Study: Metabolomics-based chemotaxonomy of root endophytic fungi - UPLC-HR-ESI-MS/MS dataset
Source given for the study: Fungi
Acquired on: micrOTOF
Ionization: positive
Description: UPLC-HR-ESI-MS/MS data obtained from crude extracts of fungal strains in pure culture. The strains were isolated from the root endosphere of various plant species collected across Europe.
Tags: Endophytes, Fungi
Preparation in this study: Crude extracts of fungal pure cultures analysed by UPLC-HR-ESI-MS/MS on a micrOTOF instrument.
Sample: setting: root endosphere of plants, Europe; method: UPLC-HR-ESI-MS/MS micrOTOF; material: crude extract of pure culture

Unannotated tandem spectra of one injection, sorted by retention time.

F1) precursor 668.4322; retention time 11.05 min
    Peak m/z       Height
-------------------------
      99.040           17
      99.047           14
     100.105           16
     100.111           22
     100.118           23
     119.089           70
     183.052           16
     189.072           14
     196.123           38
     210.142          100
     213.999           17
     214.138           50
     227.021           19
     228.152           38
     314.179           19
     323.169           16
     328.201           33
     411.656           29
     411.681           44
     411.759           33
     649.875           27
     649.972           20

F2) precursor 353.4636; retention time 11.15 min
    Peak m/z       Height
-------------------------
      95.080           89
      95.086          100
      95.092           53
      96.079           57
      96.086           71
      96.092           46
      97.091           46
      97.097           47
      97.103           48
      97.109           59
     109.092           76
     109.099           89
     109.105           54
     111.111           56
     111.118           51
     121.093           47
     121.100           70
     121.107           49
     137.075           43
     222.035           75
     222.044           83
     222.054           46

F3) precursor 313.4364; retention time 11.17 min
    Peak m/z       Height
-------------------------
      97.078           12
     102.123           85
     147.043           11
     147.112           12
     160.056           10
     171.045           36
     189.055          100
     189.090           14
     190.060           21
     205.054           15
     207.133           11
     217.047           18
     230.084           12
     254.200           18
     298.079           16

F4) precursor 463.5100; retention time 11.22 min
    Peak m/z       Height
-------------------------
     109.099           35
     125.067           33
     137.120           43
     181.064           27
     183.034           54
     205.091           29
     206.147           27
     255.153           27
     269.209           35
     317.180           28
     355.197           74
     355.245           36
     381.199           31
     411.656          100
     411.681           65
     411.759           65
     425.323           26

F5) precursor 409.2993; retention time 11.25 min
    Peak m/z       Height
-------------------------
      99.040           41
     102.129           40
     121.100           47
     143.081          100
     157.105           51
     160.981           51
     173.086           49
     175.139           46
     185.085           53
     191.148           40
     211.064           41
     225.121           91
     237.111           71
     239.160           59
     251.131           77
     264.137           71
     267.160           44
     283.204           49
     291.157           46
     305.171           46
     331.187           40

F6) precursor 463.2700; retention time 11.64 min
    Peak m/z       Height
-------------------------
     102.123           26
     102.129           29
     109.072           25
     157.009           26
     203.122           39
     203.131           39
     204.137           28
     281.134           28
     315.238           26
     315.249           30
     316.231           28
     316.242           33
     327.258           26
     355.197           50
     355.209           96
     355.221          100
     355.233           60
     367.340           26
     411.656           96
     411.681           60
     411.759           54
     463.266           69

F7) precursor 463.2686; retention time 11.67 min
    Peak m/z       Height
-------------------------
      95.080           28
     107.072           29
     107.078           36
     119.075           50
     119.082           53
     119.089           32
     131.082           34
     131.089           33
     133.089           34
     133.097           53
     133.104           40
     153.119           41
     153.127           28
     175.122           30
     175.131           36
     175.139           30
     198.129           32
     271.077           27
     355.221           28
     411.656          100
     411.681           69
     411.759           41

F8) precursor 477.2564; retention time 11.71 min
    Peak m/z       Height
-------------------------
      95.080           49
     124.117           57
     124.124           47
     169.016           53
     169.024           83
     169.033           57
     173.095           51
     181.012           54
     181.021           65
     198.997           44
     213.154           61
     395.188           64
     395.201           72
     395.213           45
     397.249           51
     411.656           80
     411.681          100
     413.203           50
     413.216           62
     413.229           46
     415.233           50
     415.246           53

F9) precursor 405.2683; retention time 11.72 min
    Peak m/z       Height
-------------------------
      95.080           89
      95.086           90
      95.092           40
      97.091           40
     121.100           70
     125.131           40
     135.104           40
     145.108           52
     149.129          100
     173.086           48
     221.127           47
     223.115           42
     229.112           51
     237.121           77
     245.139           46
     248.111           53
     249.082           40
     262.118           84
     263.137           52
     265.108           53
     277.144           78
     280.144           65

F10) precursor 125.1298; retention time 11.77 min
    Peak m/z       Height
-------------------------
     125.095          100
     125.152          100

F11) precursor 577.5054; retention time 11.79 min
    Peak m/z       Height
-------------------------
      95.080           24
     108.966           25
     108.973           67
     108.979           75
     108.986           40
     109.092           28
     109.099           28
     151.114           23
     178.119           22
     213.989           30
     213.998           34
     214.008           31
     214.017           24
     299.154           23
     299.165           23
     411.656           61
     411.681          100
     411.733           21
     411.759           55
     573.359           33
     573.374           33
     573.389           20

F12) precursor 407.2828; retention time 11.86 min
    Peak m/z       Height
-------------------------
     105.070           54
     107.078           55
     109.099           62
     171.103           47
     183.112           85
     197.129           42
     201.117           55
     213.145           38
     221.118           39
     225.130           50
     227.126           82
     254.159           83
     255.132           85
     267.160           48
     268.168           57
     365.274          100

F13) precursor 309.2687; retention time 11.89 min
    Peak m/z       Height
-------------------------
     102.123           32
     117.067           26
     119.089           81
     125.081           40
     171.103           44
     187.104           45
     189.055          100
     199.105           29
     201.856           47
     217.178           22
     225.149           40
     253.198           47
     268.282           29

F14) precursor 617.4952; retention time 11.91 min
    Peak m/z       Height
-------------------------
      95.080           41
      95.086           29
      98.094           31
      98.101           43
      98.107           27
     109.099           27
     119.089           27
     257.277           31
     257.287           33
     339.292           29
     411.656           35
     411.681           38
     411.759           35
     613.391           62
     613.406          100
     613.422           86
     613.438           50
     614.398           38
     614.413           58
     614.429           50
     614.445           37
     617.503           30

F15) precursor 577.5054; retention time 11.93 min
    Peak m/z       Height
-------------------------
      95.074           52
      95.080           96
      95.086           85
     102.116           67
     102.123           98
     102.129          100
     102.136           77
     109.099           51
     123.114           60
     181.012           52
     181.021           75
     181.029           64
     409.211           48
     409.224           66
     409.237           73
     409.249           55
     411.656           83
     411.681           96
     411.759           57
     427.185           48
     427.198           62
     429.209           49

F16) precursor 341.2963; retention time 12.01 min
    Peak m/z       Height
-------------------------
      95.074           56
      95.080          100
      95.086           76
      95.092           34
      97.091           47
      97.097           54
      97.103           44
      98.094           41
      98.101           46
     102.116           44
     102.123           41
     102.129           37
     102.136           38
     111.078           33
     123.107           36
     124.868           33
     125.131           36
     131.075           38
     131.082           56
     131.089           37
     149.129           38
     158.973           37

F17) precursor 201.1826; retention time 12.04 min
    Peak m/z       Height
-------------------------
     115.042           73
     115.048          100
     115.055           63
     125.109           27
     188.130           37
     190.122           27

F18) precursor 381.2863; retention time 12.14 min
    Peak m/z       Height
-------------------------
      95.080           80
      95.086           82
      95.092           59
      95.098           39
     102.123           54
     102.129           58
     105.051           41
     105.057           51
     109.092           39
     109.099           46
     110.096           50
     110.103          100
     110.109           88
     110.116           41
     143.088           42
     165.117           39
     177.095           45
     177.103           49
     216.001           50
     216.010           43
     223.134           39
     223.143           49

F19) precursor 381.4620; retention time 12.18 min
    Peak m/z       Height
-------------------------
      95.086           39
      95.092           38
      95.098           37
      96.098           35
      97.078           41
      97.084           49
      98.107           38
     109.092           78
     109.099          100
     109.105           61
     110.096           37
     110.103           91
     110.109           96
     110.116           52
     113.122           38
     113.129           42
     155.082           42
     155.090           35
     181.098           43
     217.010           38
     225.130           37
     225.140           43

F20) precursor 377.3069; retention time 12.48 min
    Peak m/z       Height
-------------------------
      95.080           25
      95.086           27
     109.099           67
     135.112           29
     143.073           34
     155.074           42
     157.097          100
     158.101           34
     159.109           48
     181.089           25
     183.112           25
     195.119           27
     197.111           34
     199.132           33
     211.137           48
     237.150           59
     252.179           31

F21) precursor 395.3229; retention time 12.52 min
    Peak m/z       Height
-------------------------
      95.080           81
      95.086          100
      95.092           60
     111.111           53
     111.118           46
     118.114           50
     118.120           47
     155.074           49
     155.082           53
     159.109           50
     163.132           51
     169.090           66
     169.099           93
     169.107           69
     249.132           50
     249.142           59
     249.152           59
     267.149           59
     267.160           66
     268.178           84
     268.189           82
     268.199           51

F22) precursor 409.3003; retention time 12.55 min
    Peak m/z       Height
-------------------------
      95.074           31
      95.080           64
      95.086           60
      95.092           29
     107.092           41
     119.089           19
     123.121           27
     137.053           22
     162.970           29
     171.078           20
     173.128           25
     175.106           24
     189.081          100
     191.095           22
     217.113           27
     225.130           26
     237.150           18
     239.169           29
     249.152           20
     267.170           26
     279.167           21
     284.166           33

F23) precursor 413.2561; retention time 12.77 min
    Peak m/z       Height
-------------------------
     113.095           33
     132.102           32
     133.097           40
     135.119           34
     145.047           36
     158.973           68
     158.997           45
     159.053           27
     190.087           50
     199.150           31
     223.134           37
     235.150           30
     241.039           78
     252.966           60
     271.025           51
     411.308           35
     411.656          100
     411.681           96

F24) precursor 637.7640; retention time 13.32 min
    Peak m/z       Height
-------------------------
      95.086           44
      95.092           38
     102.123           35
     133.082           29
     159.125           32
     263.230           65
     283.257           59
     301.212           35
     335.222           41
     336.234           48
     337.271           97
     339.292           50
     411.655          100
     411.681           69
     411.759           34

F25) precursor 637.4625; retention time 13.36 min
    Peak m/z       Height
-------------------------
      95.080           25
      95.086           27
      95.092           19
     110.103           20
     135.119           22
     149.122           22
     335.245           36
     336.246           46
     337.271           49
     359.242           20
     411.655           35
     411.681           29
     411.759           28
     635.513           18
     637.468          100

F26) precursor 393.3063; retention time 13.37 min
    Peak m/z       Height
-------------------------
     101.054           48
     109.105           52
     121.051           88
     121.058          100
     121.065           60
     148.966           59
     149.021           57
     155.082           45
     158.101           48
     161.110           55
     161.118           47
     173.086           57
     173.094           67
     173.103           47
     183.103           53
     183.112           78
     183.120           59
     211.119           48
     250.146           45
     250.156           55
     268.199           47
     268.209           47

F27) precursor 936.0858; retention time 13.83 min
    Peak m/z       Height
-------------------------
     283.268           33
     393.297          100
     411.295           37
     411.655           72
     411.681           55
     411.759           55
     479.328           51
     480.301           39
     480.357           33
     497.333           66
     545.437           38
     649.842           48
     861.532           41
     933.613           34
     933.749           66

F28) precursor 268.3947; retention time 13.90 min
    Peak m/z       Height
-------------------------
      97.059           67
      97.066           78
      97.072           39
     100.060           61
     100.067           56
     106.894           39
     106.901           58
     106.908           33
     122.080           67
     122.088          100
     122.095           72
     124.110           50
     124.117           94
     124.124           81
     125.138           33
     128.053           83
     128.060           92
     128.068           47
     155.882           33
     190.937           31
     190.946           69
     190.954           61
